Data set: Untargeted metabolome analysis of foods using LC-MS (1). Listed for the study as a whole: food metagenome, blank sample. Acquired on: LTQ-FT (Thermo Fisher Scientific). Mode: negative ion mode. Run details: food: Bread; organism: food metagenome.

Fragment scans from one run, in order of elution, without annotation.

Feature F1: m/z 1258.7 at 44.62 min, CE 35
masses <- c(746.4, 790.2, 1147.2, 1184.6, 1196.6, 1214.7, 1227.7, 1228.6, 1240.5)
heights <- c(4, 2, 2, 4, 65, 100, 3, 8, 59)

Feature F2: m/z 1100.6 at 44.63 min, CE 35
masses <- c(843.6, 851.5, 926.4, 951.7, 969.6, 980.5, 994.6, 995.6, 1012.4, 1013.5, 1015.7, 1020.5, 1034.6, 1039.5, 1040.2, 1055.6, 1056.7, 1057.7, 1077.1, 1083.4, 1084.3)
heights <- c(3, 4, 4, 2, 7, 4, 3, 4, 6, 33, 5, 2, 4, 15, 2, 4, 36, 100, 7, 14, 4)

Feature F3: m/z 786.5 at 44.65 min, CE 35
masses <- c(279.4, 281.5, 283.3, 415.3, 417.3, 419.6, 699.4, 700.5, 726.8, 743.6, 765.1, 772.4)
heights <- c(2, 3, 6, 2, 10, 8, 100, 39, 2, 2, 4, 3)

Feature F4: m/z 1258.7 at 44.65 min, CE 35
masses <- c(689.4, 746.5, 972.5, 1016.6, 1049.5, 1166.6, 1196.6, 1214.6, 1217.2, 1218.2, 1222.8, 1228.5, 1239.9, 1240.6)
heights <- c(4, 7, 2, 3, 2, 3, 68, 100, 3, 3, 3, 15, 4, 38)

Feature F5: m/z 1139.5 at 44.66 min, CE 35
masses <- c(473.3, 491.4, 492.2, 545.3, 635.4, 636.3, 653.5, 654.4, 797.4, 815.4, 839.0, 959.3, 977.4, 982.6, 1014.9, 1048.9, 1081.2, 1085.5, 1094.5, 1095.5, 1097.6, 1103.1, 1107.5, 1117.5, 1121.4, 1124.6, 1127.0)
heights <- c(7, 14, 2, 4, 9, 3, 25, 4, 27, 7, 4, 19, 15, 5, 2, 5, 2, 4, 5, 9, 4, 5, 3, 5, 100, 2, 4)

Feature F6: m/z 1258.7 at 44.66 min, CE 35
masses <- c(689.5, 746.5, 747.6, 790.7, 791.6, 1017.5, 1035.9, 1050.7, 1155.0, 1167.3, 1185.7, 1196.6, 1197.7, 1206.0, 1207.4, 1214.1, 1214.9, 1215.7, 1219.5, 1223.8, 1228.6, 1229.6, 1240.8, 1241.7, 1242.6)
heights <- c(2, 2, 2, 6, 3, 5, 2, 3, 2, 4, 4, 30, 84, 3, 3, 6, 54, 100, 4, 3, 3, 5, 31, 64, 3)

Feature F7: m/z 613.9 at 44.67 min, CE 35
masses <- c(287.0, 307.1, 309.4, 316.4, 337.3, 341.5, 356.1, 373.2, 387.4, 391.3, 401.1, 410.2, 412.3, 428.8, 438.2, 443.5, 445.0, 451.3, 469.4, 487.6, 490.0, 516.4, 520.8, 533.3, 539.7, 553.5, 567.2, 568.5, 570.0, 575.4, 577.4, 583.4, 592.0, 595.5, 596.4, 604.4)
heights <- c(10, 22, 11, 16, 12, 13, 30, 10, 8, 16, 11, 26, 7, 23, 20, 25, 8, 14, 9, 11, 24, 15, 12, 23, 15, 33, 8, 23, 39, 26, 30, 10, 100, 64, 52, 25)

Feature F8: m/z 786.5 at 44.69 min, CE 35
masses <- c(281.3, 415.3, 417.3, 419.3, 435.5, 437.3, 699.5, 749.7, 764.6)
heights <- c(2, 11, 24, 33, 7, 7, 100, 3, 7)

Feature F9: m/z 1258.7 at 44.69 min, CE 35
masses <- c(746.4, 772.4, 1016.6, 1093.7, 1166.4, 1178.6, 1196.5, 1214.6, 1218.1, 1222.6, 1228.7, 1237.2, 1240.5)
heights <- c(4, 3, 4, 5, 5, 4, 58, 100, 2, 3, 11, 3, 53)

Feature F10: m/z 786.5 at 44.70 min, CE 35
masses <- c(279.2, 281.4, 282.4, 283.4, 284.1, 415.5, 416.1, 417.2, 418.3, 419.3, 420.5, 437.3, 438.3, 439.3, 625.6, 699.4, 700.4, 729.2, 747.4, 764.9, 765.6, 769.3)
heights <- c(3, 8, 3, 6, 6, 2, 2, 6, 3, 11, 3, 4, 4, 2, 2, 100, 78, 2, 3, 6, 9, 2)

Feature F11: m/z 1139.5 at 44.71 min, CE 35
masses <- c(473.2, 491.3, 515.6, 545.3, 593.4, 635.5, 647.5, 653.6, 707.4, 781.5, 797.4, 815.6, 872.3, 902.8, 941.4, 959.3, 960.2, 977.5, 978.5, 987.6, 998.5, 1008.6, 1019.2, 1056.7, 1094.7, 1102.4, 1103.5, 1107.5, 1109.4, 1116.7, 1117.4, 1120.4, 1121.5, 1124.3)
heights <- c(11, 20, 3, 3, 7, 19, 3, 31, 7, 3, 46, 17, 5, 6, 7, 31, 6, 11, 4, 8, 3, 2, 11, 5, 6, 2, 7, 3, 3, 4, 5, 8, 100, 4)

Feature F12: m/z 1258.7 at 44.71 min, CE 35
masses <- c(746.6, 772.7, 791.5, 1017.6, 1100.7, 1102.1, 1147.6, 1179.7, 1185.5, 1196.6, 1197.7, 1205.9, 1211.5, 1213.1, 1214.6, 1215.7, 1228.7, 1229.6, 1240.4, 1241.1, 1241.7)
heights <- c(3, 5, 2, 3, 2, 5, 3, 3, 2, 27, 51, 3, 3, 2, 53, 100, 6, 18, 22, 5, 55)

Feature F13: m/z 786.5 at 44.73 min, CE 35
masses <- c(279.3, 281.3, 283.4, 415.3, 417.3, 419.2, 435.4, 437.4, 698.2, 699.5, 742.5, 764.1)
heights <- c(2, 5, 5, 4, 11, 15, 3, 3, 2, 100, 3, 5)

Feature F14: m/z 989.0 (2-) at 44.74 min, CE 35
masses <- c(470.4, 575.5, 659.9, 689.7, 716.8, 725.0, 738.3, 738.9, 744.6, 753.4, 754.1, 762.1, 780.6, 789.1, 844.6, 859.6, 867.6, 908.7, 914.9, 915.6, 924.3, 932.3, 958.7, 965.5, 966.3, 971.8, 972.6, 974.0, 974.7, 980.6, 1379.6, 1380.7, 1391.6, 1409.7, 1410.7, 1411.7)
heights <- c(24, 12, 13, 18, 11, 10, 16, 15, 11, 26, 9, 47, 27, 30, 31, 18, 12, 17, 15, 17, 15, 36, 12, 20, 15, 57, 50, 100, 95, 52, 14, 16, 19, 52, 36, 17)

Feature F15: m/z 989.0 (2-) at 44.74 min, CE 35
masses <- c(452.4, 470.3, 660.7, 725.1, 731.7, 744.3, 753.4, 762.1, 780.3, 781.2, 789.1, 795.4, 844.6, 866.9, 875.4, 906.4, 908.6, 914.8, 917.4, 923.8, 932.0, 932.6, 957.1, 965.4, 966.0, 971.4, 972.2, 973.1, 974.2, 980.5, 1379.7, 1380.6, 1391.6, 1409.6, 1410.8, 1507.7)
heights <- c(8, 12, 10, 6, 7, 9, 9, 29, 16, 10, 12, 8, 20, 10, 7, 7, 10, 5, 8, 17, 12, 8, 7, 6, 15, 10, 51, 5, 100, 16, 10, 5, 10, 34, 19, 6)

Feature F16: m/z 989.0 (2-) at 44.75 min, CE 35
masses <- c(453.0, 470.4, 575.5, 689.5, 738.6, 744.8, 747.1, 753.7, 762.0, 762.7, 780.7, 789.1, 795.5, 844.7, 852.0, 859.6, 867.3, 908.5, 909.1, 915.7, 923.9, 924.6, 931.9, 932.8, 965.8, 966.6, 971.9, 972.8, 973.9, 974.7, 980.7, 981.5, 1379.6, 1409.6, 1410.7, 1411.6)
heights <- c(8, 13, 12, 14, 20, 19, 10, 20, 20, 13, 27, 21, 12, 18, 10, 16, 11, 8, 10, 11, 11, 9, 16, 25, 27, 13, 48, 50, 62, 100, 47, 8, 10, 35, 30, 13)

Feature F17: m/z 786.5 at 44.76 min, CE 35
masses <- c(282.4, 283.3, 415.5, 417.3, 418.3, 419.3, 420.4, 435.3, 437.4, 502.3, 699.5, 700.4, 741.4, 742.3, 743.8, 766.0, 769.6, 772.8, 779.0)
heights <- c(4, 5, 2, 14, 2, 12, 8, 4, 6, 2, 91, 100, 2, 3, 4, 3, 3, 4, 3)

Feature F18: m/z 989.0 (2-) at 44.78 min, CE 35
masses <- c(470.4, 668.6, 681.0, 689.6, 716.6, 738.6, 744.4, 747.4, 753.6, 761.9, 762.5, 780.7, 789.1, 795.5, 804.1, 844.7, 859.8, 866.9, 867.8, 908.6, 923.5, 924.6, 932.4, 965.5, 966.2, 971.2, 972.0, 972.6, 974.0, 974.6, 1379.7, 1391.6, 1409.6, 1410.6, 1507.7, 1508.7)
heights <- c(24, 13, 11, 27, 17, 26, 18, 22, 26, 26, 18, 33, 44, 12, 12, 34, 18, 21, 18, 22, 13, 16, 41, 44, 28, 38, 80, 46, 88, 100, 14, 15, 89, 50, 19, 11)

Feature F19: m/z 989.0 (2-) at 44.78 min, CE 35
masses <- c(470.4, 575.6, 689.5, 725.0, 738.7, 744.5, 747.1, 753.6, 754.5, 762.3, 780.7, 789.3, 796.0, 844.6, 845.3, 851.3, 859.7, 866.9, 908.6, 914.9, 923.6, 931.9, 932.6, 965.5, 966.1, 972.1, 973.0, 974.2, 975.1, 980.3, 1379.6, 1380.8, 1409.6, 1410.6, 1411.7, 1507.6)
heights <- c(14, 8, 7, 5, 8, 13, 9, 18, 6, 19, 13, 18, 5, 5, 5, 5, 7, 8, 5, 7, 12, 8, 13, 14, 16, 54, 9, 100, 14, 21, 10, 5, 25, 18, 6, 5)

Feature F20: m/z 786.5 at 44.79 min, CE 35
masses <- c(279.1, 281.3, 417.3, 419.5, 435.0, 437.2, 699.4, 765.1, 768.5)
heights <- c(4, 7, 7, 6, 10, 5, 100, 4, 11)

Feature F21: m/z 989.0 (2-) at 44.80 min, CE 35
masses <- c(470.4, 575.9, 660.1, 689.6, 738.6, 744.7, 753.5, 754.3, 762.1, 780.5, 789.2, 790.0, 796.2, 844.6, 851.1, 851.9, 859.6, 867.2, 908.6, 915.4, 923.8, 924.6, 932.3, 965.6, 966.4, 971.9, 972.7, 974.3, 975.2, 980.6, 981.5, 1391.6, 1409.7, 1410.6, 1411.6, 1508.6)
heights <- c(13, 13, 9, 8, 11, 8, 27, 10, 31, 23, 17, 7, 7, 7, 7, 8, 8, 12, 13, 7, 13, 7, 15, 28, 12, 36, 58, 100, 34, 59, 8, 8, 19, 24, 7, 6)

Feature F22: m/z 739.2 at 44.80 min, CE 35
masses <- c(425.3, 545.2, 717.3)
heights <- c(9, 100, 3)

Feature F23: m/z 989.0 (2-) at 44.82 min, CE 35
masses <- c(452.6, 470.4, 689.8, 738.8, 744.9, 747.2, 753.7, 762.0, 772.1, 780.3, 781.0, 789.2, 795.7, 811.7, 836.1, 844.6, 851.6, 866.9, 908.7, 909.4, 923.9, 932.0, 965.8, 966.6, 971.4, 972.3, 973.3, 974.3, 975.1, 980.3, 1379.7, 1380.7, 1392.2, 1409.6, 1410.6, 1411.7)
heights <- c(5, 12, 10, 5, 11, 8, 18, 26, 6, 10, 8, 15, 13, 5, 5, 13, 9, 11, 9, 7, 11, 9, 24, 12, 8, 65, 16, 100, 15, 15, 8, 6, 7, 26, 22, 5)

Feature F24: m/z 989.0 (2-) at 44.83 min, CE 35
masses <- c(470.4, 575.5, 689.6, 716.4, 725.3, 738.7, 744.2, 745.1, 747.2, 753.4, 754.0, 761.8, 762.5, 779.8, 780.4, 781.1, 789.0, 795.7, 844.5, 851.0, 867.0, 915.0, 923.5, 924.3, 932.4, 965.7, 971.9, 972.6, 974.4, 980.5, 1391.7, 1409.6, 1410.7, 1508.7, 1592.7, 1966.8)
heights <- c(13, 7, 13, 5, 11, 9, 9, 10, 15, 17, 6, 10, 12, 6, 10, 6, 13, 9, 7, 8, 8, 7, 10, 5, 15, 23, 34, 27, 100, 8, 6, 38, 21, 5, 7, 5)

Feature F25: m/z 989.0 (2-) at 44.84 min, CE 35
masses <- c(470.2, 575.6, 716.4, 739.0, 744.7, 753.6, 754.6, 761.9, 762.6, 781.0, 789.1, 790.0, 795.4, 796.0, 844.4, 845.3, 859.6, 867.3, 908.5, 909.4, 914.9, 923.8, 932.3, 932.9, 965.8, 966.5, 972.2, 973.2, 974.2, 975.2, 980.5, 981.6, 1409.6, 1410.7, 1411.7, 1508.6)
heights <- c(11, 11, 10, 11, 9, 30, 10, 17, 26, 13, 19, 11, 17, 9, 10, 18, 18, 9, 14, 10, 18, 34, 22, 10, 30, 24, 100, 47, 93, 67, 42, 8, 39, 32, 10, 8)

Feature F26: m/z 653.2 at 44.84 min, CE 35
masses <- c(315.2, 330.2, 344.1, 345.1)
heights <- c(9, 14, 4, 100)

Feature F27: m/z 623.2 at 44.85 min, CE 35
masses <- c(255.0, 271.1, 300.1, 315.1, 586.4)
heights <- c(2, 4, 17, 100, 2)

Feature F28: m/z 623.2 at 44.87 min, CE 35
masses <- c(254.9, 271.0, 300.1, 315.1, 586.3)
heights <- c(3, 6, 16, 100, 2)

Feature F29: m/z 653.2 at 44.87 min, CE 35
masses <- c(315.1, 330.1, 345.1)
heights <- c(11, 15, 100)

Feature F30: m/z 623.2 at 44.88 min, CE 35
masses <- c(255.1, 271.1, 300.0, 301.1, 315.1, 316.2, 585.2)
heights <- c(3, 6, 18, 3, 100, 24, 2)

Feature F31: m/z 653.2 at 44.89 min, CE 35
masses <- c(287.3, 315.1, 316.1, 330.2, 331.2, 344.0, 345.1, 346.1, 622.3)
heights <- c(3, 10, 4, 14, 6, 4, 100, 72, 2)

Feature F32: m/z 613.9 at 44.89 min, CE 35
masses <- c(231.8, 299.3, 326.4, 389.5, 411.2, 421.3, 444.4, 451.3, 466.3, 468.6, 491.4, 493.5, 509.4, 510.4, 514.4, 517.6, 522.8, 524.4, 526.5, 539.4, 541.4, 550.3, 562.9, 565.6, 569.3, 570.5, 577.0, 578.6, 593.4, 596.3, 598.5, 600.5, 605.5)
heights <- c(5, 7, 18, 23, 43, 47, 7, 8, 31, 57, 8, 8, 16, 5, 10, 19, 10, 18, 5, 4, 9, 11, 25, 10, 100, 28, 37, 98, 14, 21, 13, 6, 12)

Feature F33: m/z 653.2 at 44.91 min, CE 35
masses <- c(315.1, 330.1, 345.1)
heights <- c(8, 13, 100)

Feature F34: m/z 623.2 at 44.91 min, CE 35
masses <- c(255.0, 271.1, 300.1, 315.1)
heights <- c(4, 6, 20, 100)

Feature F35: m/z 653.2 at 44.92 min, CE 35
masses <- c(315.0, 316.1, 330.0, 331.1, 344.1, 345.1, 346.2)
heights <- c(10, 6, 15, 8, 2, 100, 52)

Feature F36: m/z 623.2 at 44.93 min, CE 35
masses <- c(255.1, 271.1, 272.1, 300.0, 301.1, 315.0, 316.1)
heights <- c(3, 5, 4, 20, 3, 100, 21)

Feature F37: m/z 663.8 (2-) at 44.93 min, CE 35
masses <- c(468.4, 490.6, 496.8, 497.5, 518.9, 519.5, 522.9, 541.7, 546.6, 575.7, 577.4, 613.7, 619.0, 641.9, 642.5, 646.0, 994.8, 1038.6, 1039.7)
heights <- c(9, 3, 50, 14, 98, 24, 2, 2, 3, 3, 5, 30, 5, 100, 47, 3, 3, 3, 4)

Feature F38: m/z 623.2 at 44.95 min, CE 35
masses <- c(271.0, 272.0, 300.1, 301.1, 315.1, 316.1)
heights <- c(5, 3, 17, 8, 100, 28)

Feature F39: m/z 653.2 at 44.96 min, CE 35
masses <- c(287.0, 315.0, 316.2, 330.1, 331.1, 345.1, 346.1)
heights <- c(3, 8, 7, 14, 11, 100, 60)

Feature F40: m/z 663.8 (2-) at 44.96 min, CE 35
masses <- c(468.3, 468.9, 497.0, 510.1, 518.9, 519.5, 534.2, 613.6, 619.0, 641.2, 641.9, 642.5, 981.6, 1038.7, 1039.6)
heights <- c(6, 4, 83, 2, 100, 23, 3, 28, 7, 9, 79, 48, 4, 3, 2)
